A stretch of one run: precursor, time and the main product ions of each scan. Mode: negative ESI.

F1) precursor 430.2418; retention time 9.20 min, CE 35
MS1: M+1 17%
412.3171(1000)
387.2596(647)
256.1152(365)
284.1901(317)
173.1149(177)
388.3607(155)
369.2929(110)
370.3142(100)
283.2831(93)
413.3544(91)
301.3457(85)
411.2762(57)
131.0497(46)
400.3900(43)

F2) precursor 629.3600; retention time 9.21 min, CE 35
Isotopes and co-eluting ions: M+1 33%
585.5458(1000)
583.3011(149)
611.4312(109)
584.9379(85)
610.4188(59)
599.4838(45)
555.4070(40)

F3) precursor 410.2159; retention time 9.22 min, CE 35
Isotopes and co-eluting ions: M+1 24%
264.1126(1000)
246.0598(290)
220.1284(263)
126.9880(243)
392.3134(196)
256.2057(144)
145.0893(122)
203.2141(76)
364.3243(54)

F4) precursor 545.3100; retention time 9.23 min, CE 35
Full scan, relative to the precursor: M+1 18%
527.3577(1000)
515.4277(977)
499.2866(503)
526.3313(411)
514.4405(262)
498.3582(219)
500.3856(127)
528.4304(124)
502.4781(99)
266.1583(92)
501.4771(87)
330.2832(74)
267.2617(62)
398.3889(57)
356.2762(55)
231.1891(54)
415.3672(51)
497.3920(47)
399.3566(44)
256.2104(44)
369.3857(44)
458.5378(41)

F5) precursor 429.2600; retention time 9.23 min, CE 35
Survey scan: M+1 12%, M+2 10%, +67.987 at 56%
387.4076(1000)
412.2756(412)
369.1883(233)
411.2794(178)
173.1684(176)
283.3278(83)
385.3690(67)
370.3604(65)
383.1748(61)
241.0966(52)
301.1932(47)

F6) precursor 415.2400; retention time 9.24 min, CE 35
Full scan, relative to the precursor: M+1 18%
300.2351(1000)
398.3803(898)
373.3859(677)
369.2598(417)
381.2217(235)
397.3181(209)
282.2451(125)
283.3168(88)
355.3985(84)
301.2022(84)
269.2676(67)
173.1296(65)
371.2761(50)
130.9937(50)
368.2818(47)

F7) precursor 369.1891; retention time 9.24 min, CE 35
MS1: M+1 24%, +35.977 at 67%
339.2993(1000)
154.0326(494)
303.2134(262)
351.1667(158)
323.2776(116)
247.2018(94)
295.2462(89)
352.1878(68)
282.2964(65)

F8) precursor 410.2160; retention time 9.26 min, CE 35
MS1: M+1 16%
264.0818(1000)
126.9922(302)
220.1022(278)
392.2259(251)
246.0778(206)
256.1564(124)
145.0888(74)
366.2947(59)
203.2214(59)
393.2431(55)
273.1550(48)

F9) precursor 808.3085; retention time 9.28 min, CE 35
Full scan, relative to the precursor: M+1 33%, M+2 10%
789.4043(1000)
790.4696(261)
772.4661(140)
762.4050(135)
771.5205(112)
778.5864(111)
484.5814(96)
524.4895(86)
525.5126(85)
765.5747(76)
748.0082(64)
781.3151(59)
660.3278(51)
515.3464(50)
745.5419(48)
791.3820(45)
763.4075(42)
556.4916(41)
692.6227(40)

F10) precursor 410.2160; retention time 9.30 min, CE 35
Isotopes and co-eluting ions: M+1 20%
264.1648(1000)
126.9033(347)
220.1958(312)
392.2268(282)
246.1158(266)
256.2281(157)
145.1109(128)
366.3487(120)
203.2101(60)
393.4660(57)
380.2235(49)
152.9585(43)

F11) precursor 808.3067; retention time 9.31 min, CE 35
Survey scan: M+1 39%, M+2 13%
790.3823(1000)
789.6451(751)
762.2038(222)
778.3267(202)
763.2227(186)
791.5130(154)
786.0139(136)
764.4905(124)
465.4714(104)
772.0063(92)
733.7254(92)
772.8445(92)
644.5024(80)
661.1304(67)
760.2360(67)
556.3945(64)
507.0179(63)
781.1787(62)
693.9948(55)
770.2465(54)
433.3087(53)
481.3491(51)
744.3249(49)
525.2837(49)
472.5402(48)
651.7552(46)
715.5690(45)
662.3833(43)
699.8426(41)
663.3627(41)

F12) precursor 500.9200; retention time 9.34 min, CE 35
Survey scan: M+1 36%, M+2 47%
386.8892(1000)
273.0335(434)
454.2535(217)
483.3139(123)
455.3636(102)
482.3720(41)

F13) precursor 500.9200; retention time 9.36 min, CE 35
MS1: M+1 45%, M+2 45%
386.8832(1000)
273.0081(405)
454.2625(172)
455.2293(131)
483.3887(108)

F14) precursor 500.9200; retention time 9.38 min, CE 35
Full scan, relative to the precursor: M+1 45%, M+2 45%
386.9752(1000)
388.0518(875)
272.9826(544)
455.2234(311)
274.0349(275)
483.3232(225)
484.2967(155)
456.2041(73)
386.3454(71)
256.2120(64)
458.2655(48)
472.3842(46)
457.2074(42)

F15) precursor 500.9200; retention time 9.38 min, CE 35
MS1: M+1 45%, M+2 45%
388.9680(1000)
387.9578(841)
386.9332(511)
272.9826(453)
275.0346(262)
274.0216(257)
456.2158(195)
484.2779(109)
485.3709(109)
459.3501(97)
458.3703(61)
457.3322(54)
473.4356(46)
158.9909(46)

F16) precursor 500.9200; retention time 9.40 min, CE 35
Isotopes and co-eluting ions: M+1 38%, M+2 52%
386.9634(1000)
272.9423(479)
483.3334(135)
454.2477(91)
455.2007(82)

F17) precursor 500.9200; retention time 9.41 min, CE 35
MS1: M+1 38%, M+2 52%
388.9228(1000)
387.9005(857)
386.9509(580)
272.9535(542)
275.0598(296)
274.0020(261)
456.2781(217)
484.3268(112)
485.3780(97)
459.3656(85)
458.2603(55)

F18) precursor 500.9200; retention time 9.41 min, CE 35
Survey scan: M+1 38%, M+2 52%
386.9616(1000)
272.9654(506)
388.0213(471)
455.2123(161)
274.0475(129)
483.3878(118)
484.3409(53)

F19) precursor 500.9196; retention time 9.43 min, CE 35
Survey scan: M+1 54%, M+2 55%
386.9213(1000)
387.9477(918)
272.9485(543)
273.9424(259)
455.1974(177)
483.3857(161)
484.4101(100)
256.2511(61)
158.9779(45)
372.4442(44)
456.2951(42)

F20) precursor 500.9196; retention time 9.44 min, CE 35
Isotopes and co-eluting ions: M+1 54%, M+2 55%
389.0381(1000)
388.0106(844)
386.9679(663)
272.9706(555)
275.0617(336)
273.9975(279)
456.1894(210)
484.3025(83)
485.2679(83)
158.9891(42)
459.3852(41)

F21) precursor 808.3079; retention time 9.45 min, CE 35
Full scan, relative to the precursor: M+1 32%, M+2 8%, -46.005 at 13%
762.2464(1000)
790.3076(264)
749.3297(94)
745.3013(93)
789.2778(92)
781.2496(87)
646.7911(80)
671.8954(58)
766.3405(56)
764.4167(53)
791.4095(49)
771.3659(45)

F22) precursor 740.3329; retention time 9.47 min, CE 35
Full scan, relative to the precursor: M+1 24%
722.3021(1000)
723.3942(48)
577.3469(44)

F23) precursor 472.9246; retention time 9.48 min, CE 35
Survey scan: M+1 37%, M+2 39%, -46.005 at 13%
427.1375(1000)
455.3044(279)
426.3636(272)
429.3655(210)
443.3857(128)
454.3449(120)
256.2466(76)
431.3183(76)
428.3758(69)
456.2713(61)
357.8871(49)

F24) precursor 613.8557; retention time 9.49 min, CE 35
500.8602(1000)
568.1750(470)
386.9774(155)
569.2184(124)
272.9367(75)
597.3867(66)
596.3043(52)

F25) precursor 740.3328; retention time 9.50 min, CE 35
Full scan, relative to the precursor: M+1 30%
722.3344(1000)
577.2182(44)

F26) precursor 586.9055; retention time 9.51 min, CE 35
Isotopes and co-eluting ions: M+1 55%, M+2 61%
541.0476(1000)
540.3441(813)
569.2874(85)
568.2794(55)
542.2537(49)

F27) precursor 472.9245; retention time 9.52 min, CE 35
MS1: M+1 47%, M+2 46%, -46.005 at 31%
426.9482(1000)
455.3257(131)
429.2506(74)
443.3636(53)
456.3568(41)

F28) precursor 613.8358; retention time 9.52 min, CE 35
500.9302(1000)
568.2296(459)
387.0558(127)
569.2029(83)
596.4542(62)
273.0837(58)
597.5236(45)
522.3648(40)

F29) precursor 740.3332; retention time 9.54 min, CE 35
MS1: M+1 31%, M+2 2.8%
722.3077(1000)
577.3277(43)

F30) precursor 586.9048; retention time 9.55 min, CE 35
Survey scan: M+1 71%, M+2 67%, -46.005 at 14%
540.9592(1000)
540.2227(383)
569.2415(71)
542.2453(44)
568.3446(41)
543.2199(40)

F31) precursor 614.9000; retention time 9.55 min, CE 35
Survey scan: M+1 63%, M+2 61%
500.9410(1000)
568.2869(400)
386.9233(123)
569.2103(97)
597.3649(58)
273.0413(55)
596.3655(51)

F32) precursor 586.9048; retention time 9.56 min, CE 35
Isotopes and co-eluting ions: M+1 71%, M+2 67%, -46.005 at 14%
542.0901(1000)
542.9973(866)
570.3393(536)
571.3441(205)
544.2743(83)

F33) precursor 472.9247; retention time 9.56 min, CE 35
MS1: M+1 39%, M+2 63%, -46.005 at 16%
426.9790(1000)
455.3614(135)
429.3966(66)
428.4776(65)
443.3604(53)
454.2715(44)

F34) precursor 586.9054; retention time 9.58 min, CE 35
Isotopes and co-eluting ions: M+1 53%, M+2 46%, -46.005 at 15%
541.0662(1000)
540.3726(697)
569.4864(91)
568.7927(53)
542.3832(48)

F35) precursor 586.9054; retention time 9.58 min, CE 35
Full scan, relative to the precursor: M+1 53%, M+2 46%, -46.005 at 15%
542.0549(1000)
542.9503(899)
570.3366(625)
571.3694(134)
541.4354(100)
544.3309(92)

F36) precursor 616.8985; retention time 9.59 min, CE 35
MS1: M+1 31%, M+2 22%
501.9459(1000)
502.9184(958)
500.9255(407)
570.2261(268)
387.9879(144)
388.9750(143)
387.0045(135)
599.4118(96)
273.0035(92)
477.2502(87)
598.2726(80)
571.2059(52)
569.5594(42)
274.9890(41)
573.4594(40)

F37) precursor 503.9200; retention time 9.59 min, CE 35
388.9270(1000)
390.0207(812)
387.9630(418)
274.9826(391)
272.9343(265)
273.9817(247)
386.9951(224)
485.3340(195)
457.2509(127)
459.3409(123)
276.0196(116)
486.3315(90)
473.3524(77)
458.1998(58)
159.0519(41)

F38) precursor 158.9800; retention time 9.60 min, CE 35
114.8589(1000)
130.9610(60)

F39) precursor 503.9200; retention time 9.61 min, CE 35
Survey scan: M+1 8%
388.9728(1000)
389.9422(571)
388.0374(393)
272.9555(292)
274.9907(287)
387.0238(254)
273.9583(193)
485.3110(168)
457.3592(105)
459.2212(96)
486.4002(85)
276.0420(85)
473.3941(51)
458.2575(45)

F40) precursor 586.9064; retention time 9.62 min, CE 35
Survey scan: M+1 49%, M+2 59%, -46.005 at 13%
542.0091(1000)
543.0546(833)
570.3541(491)
571.3608(169)
544.3619(105)
545.4348(53)

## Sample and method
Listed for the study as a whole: food metagenome, blank sample
MS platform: LTQ-FT (Thermo Fisher Scientific)
Sample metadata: food: Natto; organism: food metagenome
Study: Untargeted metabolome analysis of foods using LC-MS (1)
